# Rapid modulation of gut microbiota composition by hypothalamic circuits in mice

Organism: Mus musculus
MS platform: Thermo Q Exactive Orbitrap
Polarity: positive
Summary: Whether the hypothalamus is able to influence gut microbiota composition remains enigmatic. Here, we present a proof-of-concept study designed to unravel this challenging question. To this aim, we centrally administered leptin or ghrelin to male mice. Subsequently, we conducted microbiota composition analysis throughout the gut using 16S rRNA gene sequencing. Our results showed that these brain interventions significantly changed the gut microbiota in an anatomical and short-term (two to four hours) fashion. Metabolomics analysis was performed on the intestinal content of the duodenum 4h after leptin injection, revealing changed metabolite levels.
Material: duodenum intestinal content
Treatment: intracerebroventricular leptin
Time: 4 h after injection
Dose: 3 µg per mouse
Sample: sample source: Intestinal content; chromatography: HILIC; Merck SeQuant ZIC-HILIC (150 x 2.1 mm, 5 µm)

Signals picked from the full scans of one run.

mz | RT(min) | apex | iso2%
274.1869 | 16.68 | 1.3e6 | -
170.0923 | 16.68 | 6.8e5 | -
260.1713 | 16.68 | 3.8e5 | -
338.1818 | 16.68 | 3.2e5 | -
114.0911 | 16.68 | 1.3e5 | -
345.2128 | 16.68 | 1.2e5 | -
241.1292 | 16.68 | 1.1e5 | -
181.1334 | 16.68 | 9.0e4 | -
257.1241 | 16.73 | 1.3e6 | -
246.1809 | 16.73 | 8.5e5 | -
317.2179 | 16.73 | 3.1e5 | -
199.1314 | 16.73 | 9.8e4 | -
242.1496 | 16.73 | 5.9e4 | -
374.2394 | 16.73 | 5.8e4 | -
506.4923 | 16.73 | 3.8e4 | -
483.2917 | 16.73 | 3.7e4 | -
786.5990 | 16.73 | 3.4e4 | -
492.2413 | 16.73 | 3.4e4 | -
338.2068 | 16.78 | 8.8e4 | -
186.1237 | 16.78 | 6.0e4 | -
132.1070 | 16.78 | 5.2e4 | -
292.2013 | 16.78 | 5.0e4 | -
570.3242 | 16.84 | 7.1e5 | -
333.1917 | 16.84 | 1.2e5 | -
285.1188 | 16.84 | 9.8e4 | -
285.6657 | 16.84 | 6.9e4 | -
185.1158 | 16.84 | 6.1e4 | -
214.6468 | 16.89 | 1.2e6 | -
414.2457 | 16.89 | 1.8e5 | -
333.2129 | 16.89 | 1.7e5 | -
288.2278 | 16.89 | 1.3e5 | -
373.2187 | 16.89 | 1.0e5 | -
428.2862 | 16.89 | 8.1e4 | -
172.1079 | 16.89 | 5.4e4 | -
172.1205 | 16.89 | 5.3e4 | -
84.0808 | 16.95 | 7.0e5 | -
272.1713 | 16.95 | 6.6e5 | -
293.2179 | 16.95 | 5.7e5 | -
129.1022 | 16.95 | 4.8e5 | -
148.1098 | 16.95 | 4.7e5 | -
343.2083 | 16.95 | 4.6e5 | -
137.1034 | 16.95 | 4.4e5 | -
187.1804 | 16.95 | 4.4e5 | -
169.0945 | 16.95 | 3.8e5 | -
242.6417 | 16.95 | 3.4e5 | -
160.0967 | 16.95 | 2.4e5 | -
191.0766 | 16.95 | 2.3e5 | -
146.1652 | 16.95 | 2.2e5 | -
154.1235 | 16.95 | 2.1e5 | -
347.1370 | 16.95 | 1.9e5 | -
315.2002 | 16.95 | 1.9e5 | -
386.2394 | 16.95 | 1.4e5 | -
247.0373 | 16.95 | 1.4e5 | -
152.0221 | 16.95 | 1.1e5 | -
120.0947 | 16.95 | 9.2e4 | -
330.1784 | 16.95 | 8.3e4 | -
93.0651 | 16.95 | 6.9e4 | -
341.2177 | 16.95 | 6.6e4 | -
228.1704 | 16.95 | 5.8e4 | -
342.1769 | 16.95 | 5.6e4 | -
167.0827 | 16.95 | 5.3e4 | -
171.1127 | 16.95 | 5.2e4 | -
112.0758 | 16.95 | 5.1e4 | -
209.1031 | 16.95 | 4.4e4 | -
166.1226 | 16.95 | 4.1e4 | -
105.0739 | 16.95 | 3.7e4 | -
258.1096 | 16.95 | 3.5e4 | -
151.0865 | 16.95 | 3.2e4 | -
122.0712 | 16.95 | 3.0e4 | -
232.1653 | 17.00 | 8.3e5 | -
128.0705 | 17.00 | 7.2e5 | -
136.0481 | 17.00 | 5.7e5 | -
180.1018 | 17.00 | 1.2e5 | -
173.1284 | 17.00 | 1.2e5 | -
680.3712 | 17.00 | 4.9e4 | -
210.1124 | 17.00 | 4.4e4 | -
267.0617 | 17.00 | 3.7e4 | -
363.2232 | 17.05 | 1.1e5 | -
417.2451 | 17.05 | 9.2e4 | -
246.1810 | 17.11 | 1.6e6 | -
123.0552 | 17.11 | 7.8e5 | -
369.2492 | 17.11 | 6.5e5 | -
83.0577 | 17.11 | 4.1e5 | -
67.0418 | 17.11 | 3.8e5 | -
66.0340 | 17.11 | 2.2e5 | -
290.1820 | 17.11 | 1.5e5 | -
506.3007 | 17.11 | 1.5e5 | -
249.0955 | 17.11 | 1.2e5 | -
361.2190 | 17.11 | 9.6e4 | -
268.1629 | 17.11 | 7.3e4 | -
288.6657 | 17.11 | 3.8e4 | -
184.1079 | 17.11 | 3.4e4 | -
131.1203 | 17.11 | 3.1e4 | -
141.1134 | 17.16 | 6.9e5 | -
205.1546 | 17.16 | 5.7e5 | -
123.5942 | 17.16 | 2.9e5 | -
241.1292 | 17.16 | 1.8e5 | -
475.2410 | 17.16 | 1.5e5 | -
597.8525 | 17.16 | 6.8e4 | -
152.1070 | 17.16 | 5.3e4 | -
81.0253 | 17.16 | 5.1e4 | -
183.9651 | 17.16 | 4.4e4 | -
251.1851 | 17.16 | 3.7e4 | -
132.1130 | 17.16 | 3.7e4 | -
115.0502 | 17.16 | 3.5e4 | -
257.1241 | 17.22 | 8.5e5 | -
114.0629 | 17.22 | 3.6e5 | -
279.1061 | 17.22 | 1.8e5 | -
83.0810 | 17.22 | 1.5e5 | -
329.1928 | 17.22 | 1.4e5 | -
114.0994 | 17.22 | 1.1e5 | -
319.1973 | 17.22 | 8.6e4 | -
123.0552 | 17.27 | 8.2e5 | -
345.2129 | 17.27 | 1.6e5 | -
376.2954 | 17.27 | 7.7e4 | -
291.0324 | 17.27 | 4.1e4 | -
181.0143 | 17.27 | 3.2e4 | -
104.0706 | 17.32 | 7.7e5 | -
260.1965 | 17.32 | 3.4e5 | -
246.1559 | 17.32 | 2.0e5 | -
244.1653 | 17.32 | 2.0e5 | -
89.0709 | 17.32 | 1.4e5 | -
177.0609 | 17.32 | 9.0e4 | -
187.1441 | 17.32 | 6.2e4 | -
103.1230 | 17.32 | 6.2e4 | -
217.1545 | 17.32 | 5.8e4 | -
233.0218 | 17.32 | 5.5e4 | -
758.5675 | 17.32 | 4.2e4 | -
145.0971 | 17.32 | 4.2e4 | -
87.0441 | 17.32 | 3.2e4 | -
103.0543 | 17.32 | 3.1e4 | -
227.1249 | 17.38 | 6.7e5 | -
338.1818 | 17.38 | 6.5e5 | -
317.1928 | 17.38 | 4.4e5 | -
262.1757 | 17.38 | 9.7e4 | -
418.2655 | 17.38 | 7.4e4 | -
132.1061 | 17.38 | 7.2e4 | -
201.1233 | 17.38 | 6.3e4 | -
136.0426 | 17.38 | 4.8e4 | -
144.1383 | 17.38 | 4.5e4 | -
388.3051 | 17.38 | 4.0e4 | -
447.2551 | 17.38 | 3.3e4 | -
126.1025 | 17.38 | 3.2e4 | -
95.0240 | 17.38 | 3.2e4 | -
294.2271 | 17.38 | 3.2e4 | -
128.0706 | 17.43 | 1.2e6 | -
144.9821 | 17.43 | 1.1e6 | -
130.1590 | 17.43 | 9.3e5 | -
111.0553 | 17.43 | 4.9e5 | -
115.0865 | 17.43 | 4.9e5 | -
118.0662 | 17.43 | 2.4e5 | -
194.1175 | 17.43 | 2.1e5 | -
134.0811 | 17.43 | 2.0e5 | -
175.1074 | 17.43 | 9.7e4 | -
359.2034 | 17.43 | 9.2e4 | -
142.9385 | 17.43 | 7.4e4 | -
135.0877 | 17.43 | 7.3e4 | -
132.1070 | 17.43 | 7.3e4 | -
113.1073 | 17.43 | 4.7e4 | -
169.0971 | 17.43 | 4.6e4 | -
159.1128 | 17.43 | 4.3e4 | -
346.2076 | 17.43 | 4.1e4 | -
185.0920 | 17.43 | 3.6e4 | -
155.0751 | 17.43 | 3.6e4 | -
116.0665 | 17.43 | 3.5e4 | -
148.0798 | 17.43 | 3.4e4 | -
172.1330 | 17.43 | 3.4e4 | -
165.0544 | 17.43 | 3.3e4 | -
92.0592 | 17.43 | 3.1e4 | -
83.0580 | 17.48 | 3.8e5 | -
83.0402 | 17.48 | 1.5e5 | -
114.0337 | 17.48 | 1.1e5 | -
428.7841 | 17.48 | 9.8e4 | -
205.0971 | 17.48 | 8.4e4 | -
390.2341 | 17.48 | 6.4e4 | -
148.0426 | 17.48 | 3.5e4 | -
137.0513 | 17.48 | 3.2e4 | -
298.1508 | 17.54 | 4.9e4 | -
284.1350 | 17.59 | 5.7e5 | -
244.1290 | 17.59 | 3.2e5 | -
310.1758 | 17.59 | 2.2e5 | -
306.1169 | 17.59 | 1.3e5 | -
85.0760 | 17.59 | 4.7e4 | -
243.1085 | 17.64 | 4.9e5 | -
288.2278 | 17.64 | 4.8e5 | -
218.1497 | 17.64 | 1.7e5 | -
144.6177 | 17.64 | 1.5e5 | -
402.2343 | 17.64 | 6.9e4 | -
164.9205 | 17.64 | 3.8e4 | -
128.1432 | 17.64 | 3.7e4 | -
88.0757 | 17.70 | 9.5e5 | -
270.1193 | 17.70 | 3.7e5 | -
260.1714 | 17.70 | 1.6e5 | -
213.6390 | 17.70 | 1.3e5 | -
347.2033 | 17.70 | 1.1e5 | -
301.1865 | 17.70 | 9.5e4 | -
187.1804 | 17.70 | 8.7e4 | -
250.1217 | 17.70 | 7.0e4 | -
180.0868 | 17.70 | 5.6e4 | -
121.0838 | 17.70 | 4.7e4 | -
